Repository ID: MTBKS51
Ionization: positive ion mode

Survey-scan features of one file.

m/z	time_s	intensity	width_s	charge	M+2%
672.518	915	6.9e1	12	-	-
611.610	915	5.5e1	4	-	-
379.302	915	5.3e1	20	-	-
668.594	915	5.2e1	3	-	-
583.586	915	5.1e1	9	-	-
513.401	915	4.9e1	6	-	-
420.357	915	4.4e1	8	-	-
686.521	915	4.2e1	7	-	-
313.909	915	4.1e1	3	-	-
400.385	915	3.9e1	4	-	-
114.018	915	3.9e1	39	-	-
717.543	915	3.0e1	3	-	-
469.450	915	1.1e2	20	-	-
646.600	915	1.0e2	7	-	-
100.014	915	9.0e1	48	-	-
455.427	915	8.3e1	4	-	-
445.328	915	8.2e1	19	-	-
626.549	915	6.2e1	5	-	-
597.603	915	4.3e1	4	-	-
689.663	915	3.7e1	7	-	-
656.586	916	8.3e1	5	-	-
597.589	916	5.1e1	8	-	-
140.998	916	1.5e2	67	-	-
186.983	916	1.4e2	9	-	-
223.990	916	1.3e2	97	-	-
112.520	916	1.3e2	46	-	-
488.413	916	9.9e1	16	-	-
477.412	916	8.3e1	19	-	-
605.562	916	7.8e1	5	-	-
621.592	916	7.0e1	5	-	-
111.280	916	6.7e1	19	-	-
460.379	916	6.2e1	5	-	-
672.633	916	5.3e1	5	-	-
111.327	916	5.3e1	18	-	-
398.373	916	3.5e1	3	-	-
497.480	917	1.6e2	20	-	-
584.499	917	1.4e2	16	-	-
465.412	917	1.1e2	9	-	-
440.421	917	1.0e2	7	-	-
485.481	917	8.3e1	15	-	-
658.605	917	7.9e1	9	-	-
503.431	917	7.5e1	12	-	-
619.589	917	7.1e1	3	-	-
637.615	917	6.0e1	7	-	-
486.393	917	6.0e1	4	-	-
446.362	917	5.5e1	7	-	-
619.417	917	3.3e1	8	-	-
533.354	917	3.2e1	5	-	-
442.431	917	8.9e1	18	-	-
441.409	917	6.9e1	10	-	-
703.520	917	5.6e1	3	-	-
472.469	917	4.7e1	4	-	-
698.627	917	4.1e1	5	-	-
671.617	917	3.9e1	4	-	-
432.359	917	3.8e1	10	-	-
339.277	917	3.6e1	6	-	-
683.594	917	3.5e1	6	-	-
704.673	917	3.4e1	4	-	-
172.987	917	3.2e1	9	-	-
582.584	918	1.1e2	8	-	-
554.445	918	8.5e1	7	-	-
658.492	918	8.4e1	3	-	-
427.396	918	4.9e1	7	-	-
419.324	918	4.4e1	8	-	-
363.288	918	3.9e1	3	-	-
663.451	918	3.1e1	5	-	-
481.450	918	1.5e2	48	-	-
533.479	918	1.5e2	23	-	-
636.623	918	1.1e2	16	-	-
553.539	918	1.0e2	9	-	-
631.584	918	5.6e1	8	-	-
625.623	918	4.6e1	5	-	-
338.341	918	3.8e1	5	-	-
117.963	918	3.5e1	18	-	-
270.279	918	3.3e1	4	-	-
570.180	918	3.3e1	5	-	-
413.384	918	3.1e1	6	-	-
502.430	919	1.3e2	23	-	-
554.171	919	1.2e2	6	-	-
616.562	919	1.2e2	2	-	-
610.616	919	1.0e2	8	-	-
599.508	919	9.5e1	14	-	-
445.320	919	8.1e1	4	-	-
145.959	919	8.1e1	31	-	-
603.555	919	7.8e1	3	-	-
613.539	919	6.3e1	5	-	-
165.992	919	6.3e1	11	-	-
686.630	919	6.1e1	7	-	-
411.359	919	5.5e1	3	-	-
519.135	919	5.3e1	6	-	-
528.543	919	4.9e1	7	-	-
313.241	919	4.6e1	6	-	-
313.906	919	4.6e1	7	-	-
244.885	919	3.3e1	6	-	-
642.555	919	1.1e2	5	-	-
568.182	919	7.7e1	7	-	-
515.433	919	6.9e1	6	-	-
537.141	919	4.8e1	6	-	-
397.349	919	4.1e1	11	-	-
256.270	919	3.0e1	7	-	-
440.352	920	1.1e2	5	-	-
571.474	920	1.0e2	19	-	-
531.462	920	9.9e1	7	-	-
612.530	920	9.1e1	11	-	-
423.350	920	8.8e1	15	-	-
141.960	920	7.5e1	5	-	-
541.441	920	6.6e1	12	-	-
651.638	920	4.9e1	5	-	-
415.292	920	4.3e1	3	-	-
241.887	920	4.1e1	7	-	-
398.364	920	3.8e1	9	-	-
174.964	920	3.6e1	11	-	-
102.510	920	3.1e1	31	-	-
538.151	920	3.0e1	6	-	-
598.509	920	1.2e2	8	-	-
479.432	920	1.2e2	20	-	-
565.543	920	1.1e2	4	-	-
603.546	920	8.5e1	5	-	-
489.402	920	8.1e1	7	-	-
587.524	920	6.7e1	4	-	-
412.383	920	5.7e1	13	-	-
256.911	920	4.9e1	7	-	-
188.977	920	3.3e1	10	-	-
519.463	921	1.5e2	25	-	-
621.604	921	9.5e1	6	-	-
512.405	921	8.8e1	43	-	-
543.466	921	8.5e1	3	-	-
633.596	921	6.9e1	4	-	-
366.315	921	6.8e1	6	-	-
654.591	921	6.2e1	6	-	-
670.616	921	6.2e1	6	-	-
675.648	921	4.2e1	5	-	-
432.352	921	3.4e1	3	-	-
584.495	921	1.5e2	7	1	-
579.549	921	1.1e2	15	-	-
396.335	921	9.7e1	11	-	-
698.607	921	7.2e1	4	-	-
609.604	921	6.9e1	4	-	-
425.365	921	6.8e1	3	-	-
401.288	921	6.7e1	3	-	-
245.883	921	6.6e1	27	-	-
659.611	921	6.3e1	5	-	-
645.597	921	5.9e1	5	-	-
661.620	921	4.8e1	2	-	-
665.653	921	4.2e1	3	-	-
357.254	921	3.8e1	4	-	-
565.534	922	1.3e2	7	-	-
526.421	922	1.2e2	9	-	-
575.520	922	1.1e2	11	-	-
609.591	922	9.1e1	4	-	-
674.635	922	7.1e1	8	-	-
461.373	922	5.8e1	4	-	-
553.429	922	3.5e1	4	-	-
410.350	922	1.2e2	9	-	-
503.424	922	8.4e1	8	-	-
499.494	922	7.9e1	6	-	-
421.353	922	7.5e1	5	-	-
391.284	922	6.3e1	16	-	-
494.801	922	5.5e1	8	-	-
747.556	922	4.4e1	11	-	-
677.667	922	3.6e1	4	-	-
400.383	922	3.5e1	4	-	-
493.448	923	1.5e2	51	-	-
648.631	923	1.1e2	4	1	-
471.467	923	7.6e1	14	-	-
485.375	923	7.4e1	3	-	-
637.627	923	6.6e1	7	-	-
414.404	923	4.7e1	8	-	-
407.331	923	3.6e1	5	-	-
732.555	923	3.4e1	4	-	-
575.403	923	3.4e1	8	-	-
450.401	923	1.2e2	24	-	-
491.429	923	1.0e2	11	-	-
660.623	923	9.8e1	15	-	-
422.366	923	9.5e1	11	-	-
619.588	923	8.2e1	5	-	-
487.378	923	6.9e1	4	-	-
582.484	923	6.6e1	3	-	-
458.359	923	4.2e1	6	-	-
673.626	923	4.1e1	4	-	-
678.231	923	3.8e1	18	-	-
186.982	924	1.5e2	28	-	-
541.538	924	7.6e1	3	-	-
680.640	924	5.5e1	5	-	-
394.346	924	5.4e1	5	-	-
419.324	924	4.5e1	3	-	-
457.458	924	4.2e1	5	-	-
760.544	924	3.7e1	4	-	-
339.268	924	3.7e1	4	-	-
382.336	924	3.5e1	7	-	-
383.333	924	3.3e1	9	-	-
270.282	924	3.1e1	11	-	-
470.354	924	3.1e1	7	-	-
596.592	924	1.4e2	16	-	-
113.018	924	1.3e2	50	-	-
141.962	924	1.1e2	14	-	-
593.563	924	1.1e2	4	-	-
477.417	924	9.9e1	3	-	-
453.411	924	9.5e1	12	-	-
527.522	924	9.0e1	8	-	-
